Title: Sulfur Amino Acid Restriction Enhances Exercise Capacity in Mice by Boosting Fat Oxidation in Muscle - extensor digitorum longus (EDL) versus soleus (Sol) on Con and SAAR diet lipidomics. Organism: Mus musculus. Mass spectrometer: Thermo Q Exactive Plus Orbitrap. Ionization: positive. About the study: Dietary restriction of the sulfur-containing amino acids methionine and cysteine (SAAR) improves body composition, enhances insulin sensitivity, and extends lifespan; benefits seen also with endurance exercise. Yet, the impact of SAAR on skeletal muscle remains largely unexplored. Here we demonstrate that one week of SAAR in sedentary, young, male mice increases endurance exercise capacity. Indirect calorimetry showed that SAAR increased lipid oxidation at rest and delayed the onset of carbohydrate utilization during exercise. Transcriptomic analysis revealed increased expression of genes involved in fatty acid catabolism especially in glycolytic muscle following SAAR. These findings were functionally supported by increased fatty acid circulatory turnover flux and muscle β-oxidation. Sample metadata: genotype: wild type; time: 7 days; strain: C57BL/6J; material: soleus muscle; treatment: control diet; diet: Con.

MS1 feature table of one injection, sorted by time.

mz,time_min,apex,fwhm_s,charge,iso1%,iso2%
398.362,8.55,1.1e6,13,1,27,-
403.317,8.55,9.2e5,11,1,24,-
706.452,8.55,8.9e5,11,1,47,-
482.456,8.55,7.3e5,13,1,35,-
305.282,8.55,6.6e5,11,1,27,-
330.242,8.55,4.4e5,8,-,-,-
733.517,8.55,4.3e5,11,2,90,-
269.189,8.57,2.5e6,11,1,21,-
544.337,8.57,1.7e6,11,-,-,-
711.504,8.57,4.2e5,10,2,78,-
271.241,8.60,3.1e6,15,1,18,-
372.229,8.60,2.6e6,10,1,18,29
526.431,8.60,2.2e6,13,1,27,-
400.320,8.60,1.0e6,21,1,27,-
564.329,8.60,4.1e5,15,-,-,-
884.527,8.60,3.7e5,48,-,-,-
633.485,8.60,3.0e5,17,-,-,-
323.257,8.60,3.0e5,31,-,-,-
283.205,8.62,3.2e6,14,1,21,-
363.310,8.62,1.9e6,10,1,19,-
406.367,8.62,1.8e6,21,1,27,-
380.336,8.62,1.7e6,10,-,-,-
265.195,8.62,8.9e5,11,-,-,-
482.419,8.62,6.9e5,28,-,-,-
310.237,8.62,6.7e5,8,-,-,-
385.292,8.62,6.3e5,10,-,-,-
346.273,8.62,5.6e5,14,-,-,-
345.239,8.62,4.4e5,10,-,-,-
433.328,8.62,4.0e5,18,-,-,-
760.577,8.62,4.0e5,14,-,-,-
309.269,8.62,4.0e5,20,-,-,-
375.325,8.62,3.4e5,14,-,-,-
329.244,8.64,2.9e6,18,1,20,-
253.195,8.64,8.9e5,20,1,22,-
465.393,8.64,5.9e5,13,-,-,-
468.404,8.64,5.5e5,17,-,-,-
510.451,8.64,4.8e5,20,-,-,-
490.248,8.64,4.0e5,7,-,-,-
502.389,8.67,1.4e6,10,1,34,-
325.309,8.67,9.7e5,13,-,-,-
667.478,8.67,4.6e5,10,2,62,-
411.346,8.67,4.3e5,15,-,-,-
552.498,8.67,3.4e5,13,-,-,-
293.247,8.69,3.1e6,25,1,20,-
480.308,8.69,9.1e5,10,1,26,-
451.378,8.69,7.9e5,14,-,-,-
538.483,8.69,7.8e5,17,1,31,-
380.352,8.69,7.4e5,17,1,31,-
690.457,8.69,5.9e5,10,1,41,-
437.362,8.69,5.5e5,49,-,-,-
453.393,8.69,4.3e5,11,-,-,-
496.399,8.69,3.7e5,21,-,-,-
372.347,8.69,3.6e5,10,-,-,-
416.336,8.71,1.7e6,17,1,20,-
480.344,8.71,1.3e6,10,1,26,-
482.360,8.71,1.2e6,8,1,22,-
394.367,8.71,9.9e5,17,1,25,-
344.315,8.71,8.1e5,11,-,-,-
716.551,8.71,6.1e5,11,-,-,-
498.414,8.71,5.4e5,77,1,33,-
645.465,8.71,3.9e5,10,2,63,-
500.430,8.71,3.9e5,39,-,-,-
273.257,8.71,3.0e5,10,-,-,-
482.405,8.74,2.3e6,13,1,24,-
299.258,8.74,2.2e6,31,-,-,-
253.252,8.74,1.4e6,31,-,-,-
267.268,8.74,1.1e6,58,1,22,-
902.538,8.74,7.6e5,45,1,55,-
343.187,8.74,3.5e5,7,-,-,-
587.232,8.74,3.1e5,8,-,-,-
439.377,8.76,2.1e6,13,1,26,-
510.355,8.76,1.9e6,10,1,25,-
456.404,8.76,1.3e6,15,1,31,-
478.388,8.76,1.0e6,14,1,33,-
650.438,8.76,6.3e5,14,1,35,-
461.359,8.76,6.2e5,17,1,32,-
623.452,8.76,3.9e5,10,2,78,-
570.472,8.76,3.2e5,51,-,-,-
319.284,8.78,2.1e6,8,1,21,-
450.355,8.78,1.5e6,10,1,25,-
341.266,8.78,1.0e6,8,-,-,-
952.502,8.78,5.9e5,27,-,-,-
285.161,8.78,4.5e5,8,-,-,-
336.310,8.78,4.0e5,8,-,-,-
327.289,8.78,3.8e5,14,-,-,-
428.090,8.78,3.0e5,8,-,-,-
393.372,8.81,1.0e6,10,1,28,-
672.525,8.81,8.6e5,13,1,33,-
293.208,8.81,5.7e5,10,-,-,-
300.261,8.81,4.7e5,28,-,-,-
433.365,8.81,3.8e5,10,-,-,-
726.418,8.81,3.1e5,11,-,-,-
285.242,8.81,3.0e5,28,-,-,-
352.320,8.83,3.0e6,11,1,21,-
334.237,8.83,1.7e6,10,1,22,-
333.299,8.83,9.6e5,27,1,22,-
395.351,8.83,5.9e5,27,1,29,-
355.281,8.83,5.7e5,21,-,-,-
375.361,8.83,5.2e5,10,-,-,-
672.422,8.83,4.5e5,10,-,-,-
350.326,8.83,4.2e5,25,-,-,-
548.371,8.83,4.0e5,11,-,-,-
374.302,8.83,3.9e5,10,-,-,-
886.543,8.83,3.5e5,73,1,56,-
556.456,8.83,3.3e5,111,-,-,-
350.198,8.85,2.8e6,11,-,-,-
438.378,8.85,2.1e6,13,-,-,-
631.469,8.85,1.1e6,7,1,41,-
384.383,8.85,6.6e5,10,-,-,-
293.174,8.85,6.4e5,13,-,-,-
388.105,8.85,4.5e5,10,-,-,-
962.559,8.85,4.1e5,41,1,60,-
920.513,8.85,3.8e5,41,-,-,-
443.333,8.85,3.8e5,13,-,-,-
601.439,8.85,3.5e5,8,2,70,-
438.297,8.88,1.7e6,10,1,22,-
385.378,8.88,1.4e6,10,1,29,-
664.418,8.88,7.3e5,11,1,39,-
377.232,8.88,4.7e5,10,-,-,-
579.426,8.88,4.6e5,7,2,50,-
526.446,8.88,4.5e5,38,1,35,-
276.171,8.88,3.3e5,8,-,-,-
281.247,8.90,3.1e6,25,1,19,-
322.167,8.90,1.8e6,8,-,-,-
409.367,8.90,1.3e6,27,1,28,-
628.499,8.90,1.2e6,14,1,29,-
355.262,8.90,7.7e5,65,1,25,-
391.356,8.90,5.4e5,18,-,-,-
407.351,8.90,5.3e5,45,-,-,-
680.412,8.90,3.6e5,13,-,-,-
447.382,8.90,3.0e5,13,-,-,-
337.252,8.92,9.2e5,11,1,24,-
333.278,8.92,6.3e5,18,-,-,-
377.185,8.92,3.1e5,7,-,-,-
431.349,8.92,3.0e5,27,-,-,-
953.505,8.92,3.0e5,30,-,-,-
337.190,8.95,6.0e5,8,1,25,-
704.449,8.95,5.5e5,10,1,50,-
339.325,8.97,3.1e6,13,1,23,-
313.215,8.97,1.1e6,16,1,18,-
476.371,8.97,7.6e5,10,1,27,-
337.309,8.97,5.9e5,30,-,-,-
251.179,8.97,4.8e5,14,-,-,-
265.195,8.97,4.4e5,11,-,-,-
624.387,8.97,3.8e5,10,-,-,-
696.444,8.97,3.3e5,9,-,-,-
323.294,9.00,2.5e6,11,1,19,-
584.473,9.00,1.5e6,13,1,32,-
394.352,9.00,1.2e6,11,1,20,-
297.278,9.00,6.9e5,51,1,24,-
377.325,9.00,5.7e5,13,-,-,-
311.200,9.00,4.8e5,10,-,-,-
340.393,9.00,3.8e5,11,-,-,-
251.046,9.02,1.1e6,10,-,-,-
690.457,9.02,8.6e5,11,1,40,-
259.169,9.02,7.3e5,11,-,-,-
338.268,9.02,5.2e5,10,-,-,-
472.399,9.02,4.7e5,18,1,28,-
704.436,9.04,1.7e6,9,1,35,-
508.472,9.04,6.4e5,23,1,31,-
298.274,9.04,4.6e5,9,-,-,-
709.391,9.04,4.2e5,9,1,41,-
343.224,9.04,4.2e5,11,-,-,-
608.392,9.07,2.7e6,14,1,30,6
315.231,9.07,5.2e5,25,1,24,-
512.467,9.07,3.3e5,37,-,-,-
750.441,9.07,3.3e5,9,-,-,-
540.447,9.09,1.7e6,14,1,27,-
277.213,9.09,1.3e6,7,1,18,-
464.313,9.09,1.2e6,10,1,27,-
357.278,9.09,1.1e6,21,1,23,-
426.394,9.09,7.8e5,25,1,32,-
255.231,9.09,5.4e5,10,-,-,-
512.430,9.09,5.3e5,59,1,31,-
822.499,9.09,3.7e5,13,1,49,-
438.394,9.09,3.1e5,17,-,-,-
393.335,9.11,6.2e5,21,1,29,-
622.407,9.11,3.6e5,17,1,49,-
604.360,9.14,5.7e5,10,-,-,-
341.208,9.14,4.8e5,11,-,-,-
654.397,9.14,4.6e5,11,1,41,-
418.331,9.14,3.1e5,10,-,-,-
504.404,9.14,3.1e5,13,-,-,-
325.213,9.16,1.4e6,14,1,20,-
402.336,9.16,6.7e5,14,1,27,-
333.314,9.16,6.6e5,16,1,28,-
670.509,9.16,3.8e5,8,-,-,-
348.289,9.16,3.7e5,17,-,-,-
337.346,9.16,3.7e5,10,-,-,-
324.232,9.16,3.5e5,8,-,-,-
730.566,9.16,3.0e5,7,-,-,-
964.713,9.16,3.0e5,10,-,-,-
362.185,9.18,2.5e6,10,1,24,-
804.488,9.18,5.4e5,11,1,63,-
379.237,9.18,4.7e5,8,-,-,-
427.389,9.18,4.6e5,8,-,-,-
784.576,9.18,3.1e5,31,1,50,-
390.336,9.18,3.1e5,24,-,-,-
250.086,9.18,3.0e5,7,-,-,-
420.331,9.21,2.7e6,8,1,19,-
263.236,9.21,2.6e6,32,1,18,-
421.367,9.21,1.9e6,24,1,24,-
325.309,9.21,1.2e6,16,1,22,-
425.286,9.21,7.8e5,8,-,-,-
791.559,9.21,4.1e5,10,2,94,-
694.428,9.21,4.0e5,8,-,-,-
644.391,9.21,3.8e5,13,1,42,-
282.279,9.21,3.5e5,11,-,-,-
562.326,9.21,3.4e5,7,-,-,-
566.344,9.23,2.3e6,15,1,34,-
496.420,9.23,2.1e6,13,1,26,-
280.263,9.23,4.0e5,13,-,-,-
686.540,9.23,3.8e5,8,-,-,-
413.208,9.23,3.6e5,8,-,-,-
920.687,9.23,3.5e5,8,-,-,-
480.404,9.25,2.0e6,10,1,32,-
259.241,9.25,1.7e6,13,1,19,-
269.247,9.25,1.5e6,10,1,15,-
315.174,9.25,1.3e6,10,1,23,-
363.206,9.25,8.2e5,10,-,-,-
650.402,9.25,6.7e5,13,1,39,-
389.268,9.25,5.6e5,10,-,-,-
769.545,9.25,4.7e5,8,2,94,-
337.156,9.25,3.6e5,10,-,-,-
253.158,9.25,3.1e5,8,-,-,-
375.322,9.28,3.1e6,10,1,21,-
452.445,9.28,1.3e6,11,1,29,-
370.367,9.28,1.2e6,11,1,21,-
697.644,9.28,1.0e6,11,1,43,-
740.551,9.28,5.5e5,21,1,44,-
337.273,9.28,5.0e5,13,-,-,-
634.407,9.28,4.8e5,17,-,-,-
626.483,9.28,4.1e5,8,-,-,-
660.422,9.28,3.9e5,10,1,51,-
554.477,9.28,3.4e5,118,-,-,-
345.205,9.28,3.2e5,8,-,-,-
299.200,9.30,3.0e6,10,1,20,-
398.398,9.30,9.2e5,11,1,30,-
747.533,9.30,5.6e5,10,2,95,-
379.284,9.30,5.3e5,11,-,-,-
403.283,9.30,4.7e5,13,-,-,-
790.509,9.30,4.1e5,11,1,52,-
876.660,9.30,3.8e5,10,1,49,-
311.200,9.30,3.3e5,8,-,-,-
335.330,9.30,3.0e5,8,-,-,-
295.263,9.32,1.0e6,38,1,21,-
300.289,9.32,9.9e5,10,1,18,-
253.195,9.32,6.6e5,24,-,-,-
347.294,9.32,5.1e5,123,-,-,-
674.438,9.32,4.3e5,13,1,44,-
304.263,9.32,4.0e5,10,-,-,-
321.182,9.32,3.7e5,8,-,-,-
652.418,9.32,3.2e5,10,-,-,-
712.454,9.32,3.1e5,10,-,-,-
405.333,9.35,2.0e6,10,1,21,-
347.330,9.35,4.7e5,11,-,-,-
642.514,9.35,4.6e5,10,-,-,-
504.306,9.35,4.5e5,8,-,-,-
816.718,9.35,3.4e5,10,1,59,-
775.666,9.35,3.4e5,8,-,-,-
452.394,9.37,2.0e6,13,1,20,-
739.595,9.37,2.0e6,17,1,45,-
550.386,9.37,1.2e6,10,1,32,27
365.341,9.37,7.9e5,16,1,25,-
468.440,9.37,7.7e5,23,-,-,-
725.520,9.37,7.3e5,8,2,70,-
425.398,9.37,4.6e5,11,-,-,-
457.349,9.37,3.1e5,17,-,-,-
510.488,9.40,2.3e6,11,1,30,-
440.409,9.40,1.8e6,14,1,29,-
341.304,9.40,1.5e6,11,-,-,-
253.252,9.40,1.4e6,10,1,19,-
496.472,9.40,1.1e6,13,1,33,-
524.503,9.40,8.0e5,13,1,40,-
445.365,9.40,7.4e5,17,1,27,-
522.488,9.40,7.4e5,13,1,42,-
696.525,9.40,7.2e5,21,1,41,-
405.372,9.40,5.7e5,15,1,35,-
257.189,9.40,5.1e5,15,-,-,-
468.404,9.40,4.9e5,15,1,30,-
277.252,9.40,4.7e5,66,-,-,-
582.457,9.40,4.7e5,8,-,-,-
832.635,9.40,4.6e5,10,1,48,-
311.255,9.40,3.5e5,10,-,-,-
386.126,9.40,3.3e5,7,-,-,-
277.213,9.42,8.2e5,8,-,-,-
703.507,9.42,7.2e5,10,2,81,-
725.424,9.42,3.3e5,10,-,-,-
720.467,9.44,1.6e6,10,1,44,-
465.274,9.44,1.2e6,10,1,29,-
608.355,9.44,7.9e5,11,1,36,-
524.467,9.44,5.2e5,17,-,-,-
598.489,9.44,5.0e5,8,-,-,-
435.383,9.44,4.2e5,17,-,-,-
552.498,9.44,3.6e5,20,-,-,-
518.369,9.44,3.6e5,10,-,-,-
351.362,9.44,3.0e5,10,-,-,-
283.205,9.47,2.8e6,10,1,23,-
437.398,9.47,4.0e5,31,-,-,-
495.440,9.47,3.7e5,14,-,-,-
931.573,9.47,3.1e5,48,-,-,-
637.305,9.49,1.5e6,10,1,36,-
652.499,9.49,8.4e5,21,1,36,-
681.494,9.49,7.7e5,10,2,76,-
788.609,9.49,5.2e5,10,1,42,-
331.164,9.49,4.2e5,10,-,-,-
632.392,9.49,3.3e5,11,1,42,-
488.269,9.49,3.1e5,8,-,-,-
654.332,9.51,1.7e6,8,1,32,-
870.548,9.51,1.6e6,31,1,49,13
595.376,9.51,1.3e6,7,1,36,-
679.417,9.51,1.1e6,8,1,46,-
315.252,9.51,1.1e6,8,1,18,-
307.203,9.51,1.1e6,11,1,22,-
347.258,9.51,1.1e6,10,1,23,-
475.376,9.51,7.5e5,10,1,23,-
325.156,9.51,4.5e5,10,-,-,-
493.425,9.51,4.4e5,18,-,-,-
337.234,9.51,4.3e5,10,-,-,-
542.477,9.51,3.2e5,62,-,-,-
267.210,9.54,2.4e6,11,1,21,-
376.318,9.54,1.5e6,7,1,21,-
408.368,9.54,1.3e6,13,-,-,-
354.336,9.54,1.0e6,11,1,23,-
336.326,9.54,9.0e5,10,1,27,-
391.341,9.54,7.9e5,11,1,19,-
659.481,9.54,7.7e5,11,2,64,-
413.323,9.54,7.2e5,8,-,-,-
892.530,9.54,6.3e5,10,1,51,-
930.570,9.54,6.1e5,46,-,-,-
852.537,9.54,5.8e5,36,1,52,-
278.245,9.54,5.8e5,7,-,-,-
269.190,9.54,5.7e5,28,-,-,-
267.151,9.54,4.5e5,10,-,-,-
423.214,9.54,4.3e5,36,-,-,-
659.287,9.54,3.6e5,8,-,-,-
538.431,9.54,3.5e5,10,-,-,-
417.335,9.54,3.3e5,14,-,-,-
838.123,9.54,3.3e5,8,-,-,-
811.460,9.54,3.1e5,13,1,48,-
806.504,9.56,6.5e5,14,1,53,-
645.388,9.56,5.4e5,8,1,43,-
345.180,9.56,4.8e5,11,-,-,-
483.271,9.56,4.4e5,32,-,-,-
349.271,9.56,4.4e5,21,-,-,-
295.205,9.56,4.3e5,10,-,-,-
317.247,9.58,1.8e6,13,1,22,-
503.407,9.58,1.1e6,15,1,30,-
419.349,9.58,9.6e5,10,1,23,-
367.357,9.58,7.0e5,11,1,25,-
326.305,9.58,6.5e5,10,-,-,-
554.462,9.58,6.1e5,10,1,26,-
744.583,9.58,5.6e5,10,1,34,-
451.303,9.58,5.3e5,18,-,-,-
446.347,9.58,5.2e5,14,-,-,-
533.417,9.58,3.4e5,17,-,-,-
637.468,9.61,8.1e5,10,2,62,-
608.473,9.61,7.6e5,22,1,35,-
372.347,9.61,5.7e5,11,-,-,-
580.530,9.61,4.2e5,25,-,-,-
700.441,9.61,3.9e5,8,-,-,-
678.469,9.61,3.7e5,13,1,42,-
335.221,9.61,3.5e5,24,-,-,-
498.451,9.63,1.1e6,18,1,32,-
481.425,9.63,1.1e6,17,1,33,-
510.392,9.63,3.6e5,10,-,-,-
429.321,9.65,7.3e5,17,1,24,-
335.294,9.65,5.8e5,98,-,-,-
888.523,9.65,3.4e5,101,1,53,-
309.315,9.65,3.2e5,22,-,-,-
291.268,9.67,1.8e6,31,1,21,-
538.387,9.67,1.5e6,11,1,26,-
458.383,9.67,1.3e6,11,1,27,-
615.455,9.67,7.4e5,10,2,63,-
369.336,9.67,7.3e5,13,1,24,-
297.221,9.67,6.2e5,11,-,-,-
475.412,9.67,6.0e5,11,1,29,-
494.405,9.67,3.8e5,10,-,-,-
463.339,9.67,3.1e5,19,-,-,-
337.213,9.70,2.3e6,10,1,25,-
323.198,9.70,1.3e6,14,1,20,-
435.419,9.70,1.1e6,10,1,25,-
281.190,9.70,9.0e5,10,1,21,-
318.242,9.70,8.2e5,17,1,20,-
510.436,9.70,6.5e5,10,-,-,-
309.218,9.70,6.2e5,19,-,-,-
673.420,9.70,5.8e5,7,1,44,-
315.232,9.70,5.7e5,14,1,24,-
700.557,9.70,5.3e5,10,1,35,-
687.603,9.70,4.4e5,14,1,41,-
466.249,9.70,4.3e5,10,-,-,-
359.195,9.70,4.1e5,18,-,-,-
505.423,9.70,3.9e5,14,-,-,-
540.462,9.70,3.8e5,98,-,-,-
332.258,9.70,3.4e5,11,-,-,-
568.493,9.70,3.1e5,86,-,-,-
420.289,9.70,3.1e5,10,-,-,-
369.297,9.72,1.1e6,11,1,19,-
347.315,9.72,1.1e6,10,1,21,-
270.279,9.72,7.1e5,14,-,-,-
